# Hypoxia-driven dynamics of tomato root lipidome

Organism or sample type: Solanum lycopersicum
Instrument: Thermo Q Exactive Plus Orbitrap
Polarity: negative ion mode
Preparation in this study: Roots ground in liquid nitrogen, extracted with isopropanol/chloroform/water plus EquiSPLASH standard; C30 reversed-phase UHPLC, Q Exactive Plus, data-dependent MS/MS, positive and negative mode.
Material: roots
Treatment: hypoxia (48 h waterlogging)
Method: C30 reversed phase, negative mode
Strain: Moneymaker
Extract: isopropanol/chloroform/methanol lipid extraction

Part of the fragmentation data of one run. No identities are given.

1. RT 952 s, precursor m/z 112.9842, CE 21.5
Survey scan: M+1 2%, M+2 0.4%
59.049 2
68.994 100
69.060 2
69.065 4
112.984 10

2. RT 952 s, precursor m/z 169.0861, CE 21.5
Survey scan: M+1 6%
64.924 3
71.049 7
83.049 3
97.064 6
125.059 10
125.096 100
134.872 2
169.086 39

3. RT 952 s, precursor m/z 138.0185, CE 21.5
62.756 2
70.786 14
108.020 10
119.246 3
124.201 3
138.018 100

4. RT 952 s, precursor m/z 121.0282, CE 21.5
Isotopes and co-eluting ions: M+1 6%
87.003 2
94.028 5
121.028 100

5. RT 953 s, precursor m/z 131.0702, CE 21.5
85.064 17
87.044 52
99.924 31
113.023 8
113.925 100
131.070 25

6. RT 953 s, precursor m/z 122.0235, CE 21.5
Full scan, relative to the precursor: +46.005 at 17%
50.873 7
70.389 48
81.310 6
94.028 35
122.024 100

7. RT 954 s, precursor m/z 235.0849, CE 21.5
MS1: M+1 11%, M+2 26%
90.932 71
102.932 30
106.927 22
107.016 15
127.913 16
128.984 19
145.016 100
146.959 57
150.944 13
202.940 22

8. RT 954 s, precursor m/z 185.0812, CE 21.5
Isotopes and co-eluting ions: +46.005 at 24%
56.991 7
97.064 13
123.080 7
125.096 19
139.888 10
140.899 68
141.091 92
156.894 100
167.070 10
185.081 67

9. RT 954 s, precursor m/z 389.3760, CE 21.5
70.450 3
389.379 100

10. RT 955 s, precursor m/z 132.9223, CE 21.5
100.932 6
115.919 100
116.920 4
132.922 17

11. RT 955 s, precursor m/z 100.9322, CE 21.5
99.924 36
100.925 35
100.932 100
100.962 1
101.023 1
101.132 1

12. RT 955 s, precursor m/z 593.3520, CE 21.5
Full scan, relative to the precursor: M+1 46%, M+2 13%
69.012 40
69.016 5
71.975 1
100.932 18
115.919 39
120.967 1
126.904 2
158.975 100
318.027 2
324.255 2
365.980 2
385.253 2
385.794 2

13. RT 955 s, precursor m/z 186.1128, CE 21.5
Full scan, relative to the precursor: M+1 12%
64.007 3
125.096 62
127.888 3
141.904 3
142.897 10
143.107 3
158.892 18
186.113 100

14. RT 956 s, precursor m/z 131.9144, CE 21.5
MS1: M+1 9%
71.019 3
71.023 3
99.924 6
100.932 6
115.919 100

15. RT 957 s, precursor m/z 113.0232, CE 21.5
59.049 1
68.994 100
70.206 2

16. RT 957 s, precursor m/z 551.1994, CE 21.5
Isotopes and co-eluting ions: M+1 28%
55.998 2
68.994 9
71.019 4
71.024 4
100.953 2
112.984 100
116.927 3
131.015 2
300.970 2
320.022 2
399.102 2

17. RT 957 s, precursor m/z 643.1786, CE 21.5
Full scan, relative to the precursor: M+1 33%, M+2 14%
71.005 4
86.866 5
100.932 25
115.919 51
158.975 100
189.023 4
471.909 5

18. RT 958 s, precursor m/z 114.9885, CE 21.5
68.994 28
97.930 14
99.924 100
114.988 2

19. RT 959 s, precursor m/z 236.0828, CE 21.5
75.044 9
91.930 29
103.919 24
112.985 14
174.009 34
176.024 83
178.040 100
190.928 13
194.037 9
203.900 10
204.942 9
236.083 39

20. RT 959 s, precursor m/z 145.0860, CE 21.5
71.091 5
83.049 4
99.080 1
99.924 5
100.932 60
101.059 5
101.932 4
115.919 100
116.920 12
116.927 4
132.923 1
137.890 1
145.086 4

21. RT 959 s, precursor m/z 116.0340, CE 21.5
99.924 100
100.925 5

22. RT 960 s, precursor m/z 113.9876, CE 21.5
57.033 3
59.049 3
68.994 100
69.998 78
97.930 19
113.988 17

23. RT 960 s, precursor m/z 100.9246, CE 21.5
99.924 32
100.899 1
100.925 36
100.932 100
100.968 1

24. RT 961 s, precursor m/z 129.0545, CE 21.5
79.920 31
84.937 31
85.028 100
99.924 90
101.023 79
129.054 38

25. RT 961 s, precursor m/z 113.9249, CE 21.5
57.033 1
59.049 1
68.994 50
69.998 50
74.926 1
97.930 13
113.925 100

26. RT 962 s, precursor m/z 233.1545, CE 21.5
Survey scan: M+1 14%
57.020 1
67.068 1
75.993 1
97.989 1
138.987 1
188.941 1
200.940 1
233.154 100

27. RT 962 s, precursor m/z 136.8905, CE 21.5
93.033 20
93.044 3
136.891 100

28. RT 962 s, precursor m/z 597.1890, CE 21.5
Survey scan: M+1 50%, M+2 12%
65.074 3
70.880 16
100.932 18
112.984 11
115.919 41
158.974 100
179.827 3
223.193 3
285.860 3
333.367 5

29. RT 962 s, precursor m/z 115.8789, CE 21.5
99.924 100
115.879 6

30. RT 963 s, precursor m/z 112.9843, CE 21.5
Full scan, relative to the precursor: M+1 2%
59.049 2
68.994 100
69.064 6
112.984 10

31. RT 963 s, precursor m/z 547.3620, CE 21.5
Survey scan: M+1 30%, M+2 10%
68.994 9
112.984 100

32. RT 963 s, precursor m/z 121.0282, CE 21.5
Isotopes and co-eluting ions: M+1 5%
70.892 10
94.029 5
121.028 100

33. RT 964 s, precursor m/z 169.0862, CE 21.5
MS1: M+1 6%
53.025 3
71.049 9
83.049 3
103.928 3
125.060 6
125.096 100
126.099 3
129.872 3
154.954 3
169.086 38

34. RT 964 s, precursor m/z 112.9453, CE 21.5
59.049 1
68.994 100

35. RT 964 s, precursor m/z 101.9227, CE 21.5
55.000 3
99.924 100
101.923 69

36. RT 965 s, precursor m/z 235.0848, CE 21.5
53.028 14
89.924 20
90.932 44
102.932 25
103.919 19
106.927 30
116.101 15
128.984 34
145.016 100
146.959 76
173.011 28
196.831 15
202.939 43

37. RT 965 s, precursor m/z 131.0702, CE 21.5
58.088 5
85.064 10
87.044 38
98.938 7
99.924 37
113.925 100
131.070 25

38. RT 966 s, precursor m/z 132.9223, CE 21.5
100.932 8
115.919 100
116.920 4
132.922 18

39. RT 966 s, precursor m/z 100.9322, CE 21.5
99.924 31
100.899 1
100.925 31
100.932 100
101.023 1

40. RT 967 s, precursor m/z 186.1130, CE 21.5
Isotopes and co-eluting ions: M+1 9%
97.064 3
125.096 67
127.888 4
139.888 6
141.904 4
142.897 13
148.057 3
158.892 21
186.113 100

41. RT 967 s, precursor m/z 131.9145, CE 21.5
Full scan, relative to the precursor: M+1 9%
99.924 7
100.932 5
115.919 100

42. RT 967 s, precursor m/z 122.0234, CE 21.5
61.104 5
62.792 6
70.624 26
70.628 11
94.028 26
122.023 100

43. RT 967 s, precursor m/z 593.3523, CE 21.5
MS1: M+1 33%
89.029 8
100.932 19
115.919 39
158.974 100
183.086 9

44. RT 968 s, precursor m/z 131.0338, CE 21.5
69.055 80
69.060 93
69.901 7
85.064 24
87.044 43
98.938 8
99.924 32
113.073 6
113.925 100
131.034 28

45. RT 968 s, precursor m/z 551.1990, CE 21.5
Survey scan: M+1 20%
68.994 7
73.982 2
97.978 2
112.984 100
115.015 2
194.942 2
269.753 2
296.761 2

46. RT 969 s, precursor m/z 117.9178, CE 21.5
87.124 1
99.924 100
100.924 16
101.923 5
117.918 36

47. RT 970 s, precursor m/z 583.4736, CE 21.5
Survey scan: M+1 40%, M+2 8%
98.948 1
100.932 2
115.919 7
144.922 10
159.109 1
177.131 1
390.232 2
485.398 2
539.483 7
583.473 100

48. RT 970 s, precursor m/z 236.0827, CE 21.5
68.961 100
68.965 73
91.930 21
103.919 17
107.925 6
124.927 6
127.035 8
133.977 7
145.930 7
174.009 23
176.024 59
178.040 79
207.017 6
236.083 16

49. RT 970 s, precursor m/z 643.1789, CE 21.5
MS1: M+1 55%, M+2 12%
54.978 4
70.931 10
70.936 12
100.932 16
115.919 51
158.975 100
410.935 6
494.959 4

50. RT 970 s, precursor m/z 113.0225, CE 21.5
59.049 2
68.994 100

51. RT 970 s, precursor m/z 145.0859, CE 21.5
83.049 7
99.080 3
99.925 4
100.932 54
101.054 1
101.059 8
101.932 7
115.919 100
116.920 13
116.927 4
142.164 1
145.086 5

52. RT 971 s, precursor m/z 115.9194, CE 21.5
99.924 11
115.919 100

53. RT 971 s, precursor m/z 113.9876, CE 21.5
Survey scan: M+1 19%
57.033 3
59.049 3
68.994 100
69.998 77
97.930 11
113.988 15

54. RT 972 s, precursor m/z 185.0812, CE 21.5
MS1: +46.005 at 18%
113.945 8
125.096 28
140.899 66
141.091 100
141.904 9
156.894 90
185.081 68

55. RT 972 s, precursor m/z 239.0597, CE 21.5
87.888 5
112.984 7
195.139 43
223.028 100

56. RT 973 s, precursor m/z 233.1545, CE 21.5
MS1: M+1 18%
70.915 6
83.049 1
159.065 2
168.884 1
188.941 2
233.154 100

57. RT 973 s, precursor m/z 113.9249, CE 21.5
57.033 2
58.967 2
59.049 4
68.994 100
69.998 89
70.028 3
97.930 8
113.925 60

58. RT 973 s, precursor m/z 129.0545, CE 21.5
71.037 28
83.018 27
84.984 62
85.028 100
99.924 38
101.023 58
129.055 50

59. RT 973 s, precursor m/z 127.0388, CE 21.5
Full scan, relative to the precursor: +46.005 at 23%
73.015 38
83.049 100
117.102 44
118.948 46
127.039 73

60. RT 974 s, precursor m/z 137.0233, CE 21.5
71.088 69
93.033 84
137.023 100
